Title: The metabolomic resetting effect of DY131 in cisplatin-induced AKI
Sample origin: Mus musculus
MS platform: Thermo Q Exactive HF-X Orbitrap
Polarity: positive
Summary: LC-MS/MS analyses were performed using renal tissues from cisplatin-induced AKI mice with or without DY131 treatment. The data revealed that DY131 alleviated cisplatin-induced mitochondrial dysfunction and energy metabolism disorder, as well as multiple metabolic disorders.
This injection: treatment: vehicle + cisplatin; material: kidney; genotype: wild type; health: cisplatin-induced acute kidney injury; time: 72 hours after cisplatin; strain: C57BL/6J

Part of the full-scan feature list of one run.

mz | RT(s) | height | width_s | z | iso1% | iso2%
304.2 | 422 | 1.4e7 | 4 | 1 | 14 | -
334.2 | 422 | 9.1e6 | 4 | - | - | -
252.1 | 422 | 7.4e5 | 11 | - | - | -
174.1 | 423 | 6.9e5 | 6 | - | - | -
334.2 | 424 | 1.3e8 | 4 | 1 | 16 | 2
202.1 | 424 | 5.9e5 | 4 | - | - | -
176.1 | 426 | 2.7e6 | 4 | - | - | -
269.1 | 426 | 4.8e5 | 3 | - | - | -
134.0 | 427 | 1.5e6 | 6 | - | - | -
124.1 | 427 | 6.2e5 | 28 | - | - | -
348.2 | 427 | 5.2e5 | 5 | - | - | -
157.1 | 427 | 4.3e5 | 30 | - | - | -
170.1 | 428 | 4.1e6 | 28 | - | - | -
242.1 | 429 | 1.7e7 | 4 | 1 | 7 | -
219.1 | 429 | 1.6e6 | 5 | - | - | -
384.1 | 429 | 7.2e5 | 4 | - | - | -
264.1 | 429 | 6.9e5 | 4 | - | - | -
184.1 | 429 | 4.8e5 | 5 | - | - | -
256.1 | 430 | 7.6e5 | 6 | - | - | -
162.1 | 431 | 1.4e7 | 4 | 1 | 6 | -
320.2 | 431 | 5.0e6 | 4 | 1 | 15 | -
222.1 | 431 | 4.5e6 | 4 | 1 | 7 | 4
144.1 | 431 | 3.2e6 | 4 | - | - | -
98.1 | 431 | 7.4e5 | 4 | - | - | -
116.1 | 431 | 7.1e5 | 6 | 1 | 5 | -
205.1 | 431 | 6.2e5 | 4 | - | - | -
306.2 | 432 | 8.3e7 | 4 | 1 | 13 | 2
470.0 | 433 | 1.1e6 | 5 | 1 | 16 | -
241.1 | 434 | 1.8e6 | 4 | - | - | -
350.2 | 435 | 8.9e6 | 3 | - | - | -
110.1 | 435 | 1.6e6 | 27 | - | - | -
200.0 | 435 | 6.6e5 | 4 | - | - | -
261.1 | 436 | 4.0e6 | 5 | 1 | 13 | -
156.1 | 437 | 7.0e6 | 29 | - | - | -
351.2 | 437 | 3.7e6 | 5 | 1 | 15 | -
319.1 | 439 | 6.2e5 | 4 | 1 | 13 | -
227.1 | 440 | 4.5e5 | 5 | - | - | -
245.1 | 441 | 7.5e5 | 4 | - | - | -
205.1 | 443 | 8.0e6 | 5 | 1 | 7 | 1
347.2 | 443 | 7.2e5 | 4 | - | - | -
229.1 | 444 | 2.7e6 | 5 | 1 | 9 | 7
560.1 | 444 | 1.4e6 | 5 | 1 | 17 | 6
128.1 | 445 | 5.3e5 | 76 | - | - | -
275.1 | 445 | 4.3e5 | 5 | - | - | -
182.1 | 446 | 5.4e5 | 9 | 1 | 5 | -
348.1 | 451 | 1.3e7 | 5 | 1 | 10 | 2
351.2 | 451 | 8.6e5 | 5 | 1 | 13 | -
333.2 | 451 | 8.5e5 | 6 | - | - | -
276.1 | 452 | 9.5e6 | 5 | 1 | 10 | 1
347.2 | 452 | 7.6e5 | 4 | - | - | -
138.1 | 453 | 1.8e6 | 5 | 1 | 7 | 23
173.0 | 453 | 1.3e6 | 5 | - | - | -
332.1 | 453 | 6.4e5 | 4 | - | - | -
99.0 | 453 | 6.2e5 | 5 | - | - | -
204.1 | 454 | 2.6e6 | 5 | - | - | -
241.0 | 454 | 1.3e6 | 9 | 1 | 10 | 9
186.1 | 454 | 1.2e6 | 4 | 1 | 9 | -
608.1 | 454 | 7.3e5 | 5 | - | - | -
144.1 | 454 | 6.1e5 | 4 | - | - | -
664.1 | 457 | 1.0e6 | 5 | 1 | 25 | -
361.1 | 457 | 6.0e5 | 6 | 1 | 10 | -
246.1 | 462 | 1.1e6 | 4 | - | - | -
302.1 | 463 | 5.2e5 | 5 | 1 | 8 | -
284.1 | 463 | 4.8e5 | 5 | - | - | -
247.1 | 464 | 1.4e7 | 8 | 1 | 10 | 1
345.1 | 464 | 3.6e6 | 5 | 1 | 10 | -
136.1 | 464 | 3.5e6 | 70 | - | - | -
489.1 | 464 | 2.5e6 | 4 | 1 | 14 | -
363.1 | 464 | 8.4e5 | 7 | - | - | -
180.1 | 464 | 5.2e5 | 4 | - | - | -
212.0 | 465 | 1.1e6 | 4 | 1 | 4 | -
137.0 | 467 | 2.8e6 | 6 | - | - | -
349.1 | 467 | 2.0e6 | 5 | 1 | 11 | -
405.0 | 467 | 4.4e5 | 7 | 1 | 10 | -
277.1 | 471 | 9.8e5 | 5 | 1 | 12 | -
122.1 | 471 | 4.8e5 | 41 | - | - | -
223.1 | 474 | 8.2e5 | 6 | - | - | -
192.0 | 478 | 4.9e5 | 5 | 1 | 6 | -
324.1 | 478 | 4.7e5 | 5 | 1 | 7 | -
428.0 | 480 | 8.0e5 | 6 | 1 | 11 | -
234.1 | 481 | 4.7e6 | 5 | 1 | 10 | -
123.1 | 481 | 2.3e6 | 6 | - | - | -
277.1 | 483 | 8.4e6 | 4 | 1 | 10 | 2
137.0 | 483 | 1.2e6 | 7 | - | - | -
142.0 | 484 | 8.6e6 | 7 | 1 | 2 | -
283.0 | 484 | 4.4e5 | 6 | - | - | -
223.1 | 487 | 1.0e6 | 6 | 1 | 9 | -
112.1 | 487 | 6.4e5 | 7 | - | - | -
291.2 | 490 | 6.9e5 | 5 | - | - | -
247.1 | 493 | 7.1e6 | 7 | 1 | 11 | -
184.1 | 497 | 1.1e8 | 8 | 1 | 5 | 1
367.1 | 497 | 2.3e6 | 6 | 1 | 11 | -
125.0 | 497 | 6.7e5 | 8 | - | - | -
206.1 | 498 | 6.7e5 | 8 | 1 | 6 | -
86.1 | 498 | 4.5e5 | 7 | - | - | -
262.0 | 499 | 4.5e6 | 11 | 1 | 5 | -
286.1 | 499 | 4.8e5 | 11 | - | - | -
258.1 | 500 | 6.4e5 | 40 | - | - | -
338.1 | 500 | 5.0e5 | 4 | - | - | -
203.1 | 509 | 4.4e5 | 3 | - | - | -
203.1 | 512 | 8.1e5 | 8 | 1 | 10 | -
234.1 | 517 | 1.2e6 | 5 | 1 | 11 | -
242.6 | 526 | 2.2e6 | 5 | - | - | -
243.1 | 526 | 5.3e5 | 5 | - | - | -
175.1 | 530 | 7.1e6 | 12 | 1 | 5 | -
147.1 | 537 | 2.9e6 | 7 | - | - | -
130.1 | 538 | 1.3e6 | 9 | 1 | 6 | -
84.1 | 538 | 4.8e5 | 10 | 1 | 6 | -
189.2 | 541 | 8.0e6 | 8 | 1 | 9 | -
260.2 | 542 | 5.3e5 | 5 | 1 | 14 | -
161.1 | 547 | 7.6e5 | 7 | - | - | -
246.2 | 549 | 7.3e6 | 4 | 1 | 11 | 1
184.1 | 583 | 5.7e5 | 8 | - | - | -
184.1 | 590 | 5.1e5 | 8 | - | - | -
226.2 | 596 | 7.3e5 | 74 | - | - | -
169.1 | 599 | 6.1e5 | 90 | - | - | -
208.2 | 599 | 5.2e5 | 85 | 1 | 25 | 6
87.1 | 679 | 5.6e5 | 36 | - | - | -
87.1 | 695 | 6.2e5 | 14 | - | - | -
87.1 | 703 | 6.6e5 | 9 | - | - | -
